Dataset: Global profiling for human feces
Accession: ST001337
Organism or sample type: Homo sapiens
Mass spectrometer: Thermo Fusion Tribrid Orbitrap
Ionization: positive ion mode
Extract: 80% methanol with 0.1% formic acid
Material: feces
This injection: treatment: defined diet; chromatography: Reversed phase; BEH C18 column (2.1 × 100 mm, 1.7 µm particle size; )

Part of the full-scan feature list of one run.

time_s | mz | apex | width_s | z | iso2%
75 | 330.1546 | 1.3e6 | 5 | - | -
75 | 242.1134 | 1.2e6 | 6 | - | -
75 | 166.1207 | 1.2e6 | 6 | - | -
75 | 195.1129 | 1.2e6 | 7 | - | -
75 | 147.1129 | 1.2e6 | 12 | - | -
75 | 241.1183 | 1.2e6 | 5 | - | -
75 | 113.0600 | 1.2e6 | 125 | - | -
75 | 178.0862 | 1.2e6 | 5 | - | -
75 | 109.0286 | 1.2e6 | 18 | - | -
75 | 236.0918 | 1.1e6 | 4 | - | -
75 | 226.0710 | 1.1e6 | 5 | - | -
75 | 214.0710 | 1.1e6 | 6 | - | -
75 | 117.0549 | 1.1e6 | 54 | - | -
75 | 169.0972 | 1.1e6 | 6 | - | -
75 | 282.1336 | 1.1e6 | 5 | - | -
75 | 159.1128 | 1.1e6 | 5 | - | -
75 | 287.1239 | 1.1e6 | 5 | - | -
75 | 252.0866 | 1.1e6 | 8 | - | -
75 | 199.0826 | 1.1e6 | 5 | - | -
75 | 178.2812 | 1.1e6 | 9 | - | -
75 | 175.1078 | 1.1e6 | 5 | - | -
75 | 242.1386 | 1.1e6 | 5 | - | -
75 | 290.1236 | 1.0e6 | 5 | - | -
75 | 267.1339 | 1.0e6 | 5 | - | -
75 | 181.1260 | 1.0e6 | 5 | - | -
75 | 346.1496 | 1.0e6 | 5 | - | -
75 | 302.1235 | 1.0e6 | 5 | - | -
75 | 252.1230 | 9.9e5 | 4 | - | -
75 | 352.1600 | 9.7e5 | 5 | - | -
75 | 115.0756 | 9.4e5 | 5 | - | -
75 | 332.1449 | 9.3e5 | 5 | - | -
75 | 155.0704 | 9.2e5 | 43 | - | -
75 | 235.1188 | 9.1e5 | 6 | - | -
75 | 204.1019 | 9.0e5 | 7 | - | -
75 | 173.0809 | 9.0e5 | 7 | - | -
75 | 344.1339 | 8.9e5 | 6 | - | -
75 | 141.0548 | 8.7e5 | 63 | - | -
75 | 320.1451 | 8.6e5 | 7 | - | -
75 | 155.1180 | 8.4e5 | 5 | - | -
75 | 171.0653 | 8.1e5 | 27 | - | -
